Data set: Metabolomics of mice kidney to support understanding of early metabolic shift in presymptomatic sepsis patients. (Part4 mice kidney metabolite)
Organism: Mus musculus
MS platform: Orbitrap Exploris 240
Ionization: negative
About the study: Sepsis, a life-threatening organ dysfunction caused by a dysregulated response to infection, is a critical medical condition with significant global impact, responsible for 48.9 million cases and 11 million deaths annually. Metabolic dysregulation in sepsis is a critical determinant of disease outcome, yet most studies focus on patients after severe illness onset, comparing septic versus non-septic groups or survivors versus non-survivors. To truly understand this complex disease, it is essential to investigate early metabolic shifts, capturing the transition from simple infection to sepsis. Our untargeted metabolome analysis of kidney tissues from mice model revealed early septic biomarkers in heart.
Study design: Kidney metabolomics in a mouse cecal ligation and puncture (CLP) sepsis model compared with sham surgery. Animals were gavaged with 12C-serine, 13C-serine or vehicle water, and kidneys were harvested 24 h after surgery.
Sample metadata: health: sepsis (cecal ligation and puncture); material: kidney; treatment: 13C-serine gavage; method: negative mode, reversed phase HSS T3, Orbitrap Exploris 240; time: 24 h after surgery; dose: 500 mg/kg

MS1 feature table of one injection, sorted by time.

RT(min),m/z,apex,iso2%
4.70,471.305,1.0e5,-
4.71,332.146,1.8e5,-
4.71,316.115,1.6e5,-
4.71,245.060,9.4e4,-
4.72,793.433,6.9e5,-
4.72,247.962,9.9e4,-
4.72,237.934,9.8e4,-
4.72,816.436,8.7e4,-
4.74,135.902,6.2e5,-
4.74,162.839,4.3e5,-
4.74,215.868,3.9e5,-
4.74,125.873,3.6e5,-
4.74,217.866,2.9e5,-
4.74,127.870,2.4e5,-
4.74,126.881,2.2e5,-
4.74,136.910,2.1e5,-
4.74,137.899,1.9e5,-
4.74,229.874,1.9e5,-
4.74,180.900,1.8e5,-
4.74,170.871,1.8e5,-
4.74,239.903,1.5e5,-
4.74,155.874,1.5e5,-
4.74,164.836,1.4e5,-
4.74,197.902,1.4e5,-
4.74,219.845,1.3e5,-
4.74,128.878,1.2e5,-
4.74,172.868,1.2e5,-
4.74,256.955,1.2e5,-
4.74,183.848,1.1e5,-
4.74,205.840,1.1e5,-
4.74,207.837,1.1e5,-
4.75,566.306,1.8e5,-
4.75,161.045,1.4e5,-
4.76,249.091,5.2e5,-
4.76,201.088,3.5e5,-
4.76,408.202,2.6e5,34
4.76,382.173,1.8e5,-
4.76,418.231,1.8e5,-
4.76,372.225,1.7e5,-
4.76,340.199,1.3e5,-
4.76,435.221,9.3e4,-
4.76,314.058,9.3e4,-
4.77,552.166,6.2e5,-
4.77,516.189,5.5e5,-
4.77,345.128,5.2e5,-
4.77,316.151,3.7e5,-
4.77,331.060,3.1e5,-
4.77,269.126,3.1e5,-
4.77,321.031,2.8e5,-
4.77,333.060,1.5e5,-
4.77,330.052,1.5e5,-
4.77,320.023,1.3e5,-
4.77,373.173,1.3e5,-
4.77,347.104,1.1e5,-
4.77,257.131,9.3e4,-
4.77,359.994,9.1e4,-
4.77,323.029,9.0e4,-
4.79,160.842,4.0e5,-
4.79,187.861,9.6e4,-
4.79,185.845,8.9e4,-
4.80,301.131,6.0e5,3
4.80,231.099,3.3e5,-
4.80,288.157,1.2e5,-
4.80,530.294,8.8e4,-
4.82,337.044,5.7e5,-
4.82,274.141,4.1e5,-
4.82,320.065,3.7e5,-
4.82,673.317,2.9e5,-
4.82,318.167,1.1e5,-
4.83,396.189,4.4e5,-
4.83,227.894,2.2e5,-
4.83,338.183,2.1e5,-
4.83,346.162,1.9e5,-
4.83,317.099,1.3e5,-
4.84,125.873,3.4e5,-
4.84,127.870,2.1e5,-
4.84,886.465,1.2e5,-
4.84,374.157,1.1e5,-
4.84,207.837,1.0e5,-
4.84,205.840,9.9e4,-
4.84,211.918,9.0e4,-
4.85,402.236,3.7e5,-
4.85,132.868,2.6e5,-
4.85,286.189,2.6e5,-
4.85,134.865,2.2e5,-
4.85,244.130,1.9e5,-
4.85,157.872,9.8e4,-
4.86,415.231,2.9e5,-
4.86,382.173,1.9e5,-
4.86,386.205,1.3e5,-
4.86,414.247,1.1e5,-
4.87,309.109,5.6e5,-
4.87,357.251,2.3e5,-
4.87,385.075,1.6e5,-
4.89,258.146,3.1e5,-
4.89,343.199,2.7e5,-
4.89,277.086,2.3e5,-
4.89,888.443,2.1e5,-
4.90,145.051,2.3e5,-
4.90,279.944,2.1e5,-
4.90,289.973,2.0e5,-
4.90,376.067,1.3e5,-
4.90,269.916,1.2e5,-
4.91,315.167,3.2e5,-
4.91,302.172,2.7e5,-
4.91,332.146,1.2e5,-
4.92,433.188,2.4e5,-
4.92,357.225,2.0e5,-
4.92,288.157,1.6e5,-
4.92,374.157,1.4e5,-
4.92,800.440,9.2e4,-
4.93,358.047,1.5e5,-
4.93,348.018,1.3e5,-
4.93,274.141,1.2e5,-
4.94,351.932,4.8e5,-
4.94,353.929,3.0e5,-
4.94,290.063,2.3e5,-
4.94,387.909,1.2e5,-
4.94,119.036,1.1e5,-
4.94,343.036,1.0e5,-
4.94,389.906,1.0e5,-
4.94,391.057,9.4e4,-
4.94,359.055,9.1e4,-
4.95,251.104,5.2e5,-
4.95,518.248,2.2e5,-
4.95,402.199,2.0e5,-
4.95,357.250,1.6e5,-
4.95,396.026,1.5e5,-
4.97,469.206,2.2e5,-
4.97,396.189,2.1e5,-
4.97,336.859,1.8e5,-
4.97,302.136,1.6e5,-
4.97,420.225,1.2e5,-
4.97,387.189,1.2e5,-
4.98,219.077,1.3e5,-
4.98,379.199,1.0e5,-
4.99,723.932,1.5e5,-
4.99,442.194,1.1e5,-
4.99,480.222,9.0e4,-
5.00,391.183,4.9e5,-
5.00,382.010,2.6e5,-
5.00,383.114,2.2e5,-
5.00,415.231,1.5e5,-
5.00,326.984,1.4e5,-
5.00,337.012,1.4e5,-
5.00,371.981,1.3e5,-
5.01,325.989,6.0e5,-
5.01,327.986,3.9e5,-
5.01,338.015,2.6e5,-
5.01,300.041,2.3e5,-
5.01,326.997,1.7e5,-
5.01,290.013,1.3e5,-
5.01,289.105,1.2e5,-
5.01,317.093,9.9e4,-
5.02,496.241,5.6e5,-
5.02,403.256,3.7e5,-
5.02,291.021,2.4e5,-
5.02,301.049,1.9e5,-
5.02,328.994,1.2e5,-
5.02,261.109,1.1e5,-
5.02,373.220,1.0e5,-
5.03,318.167,4.1e5,-
5.03,430.194,3.8e5,-
5.03,288.157,3.2e5,-
5.03,245.097,2.6e5,-
5.03,338.183,1.6e5,-
5.03,439.195,1.1e5,-
5.03,400.181,9.9e4,-
5.03,331.162,9.4e4,-
5.03,501.268,9.0e4,-
5.03,244.130,8.9e4,-
5.04,385.257,2.6e5,-
5.04,358.047,2.0e5,-
5.04,396.141,1.6e5,-
5.04,348.018,1.5e5,-
5.04,429.160,1.5e5,-
5.04,359.055,1.4e5,-
5.04,357.250,1.3e5,-
5.04,324.168,1.2e5,-
5.04,457.278,9.2e4,-
5.06,89.024,6.5e5,-
5.06,202.079,6.0e5,-
5.06,241.119,2.5e5,-
5.06,357.226,2.2e5,-
5.06,205.035,1.8e5,-
5.06,557.137,1.2e5,-
5.06,373.123,1.1e5,-
5.06,326.057,9.9e4,-
5.06,215.140,9.9e4,-
5.07,145.051,5.1e5,-
5.07,413.004,3.3e5,23
5.07,620.209,3.1e5,-
5.07,411.996,2.1e5,-
5.07,571.131,2.1e5,-
5.07,135.032,1.6e5,-
5.07,431.063,1.5e5,-
5.07,589.073,1.5e5,-
5.07,335.061,1.2e5,-
5.07,302.136,1.2e5,-
5.07,730.374,1.1e5,-
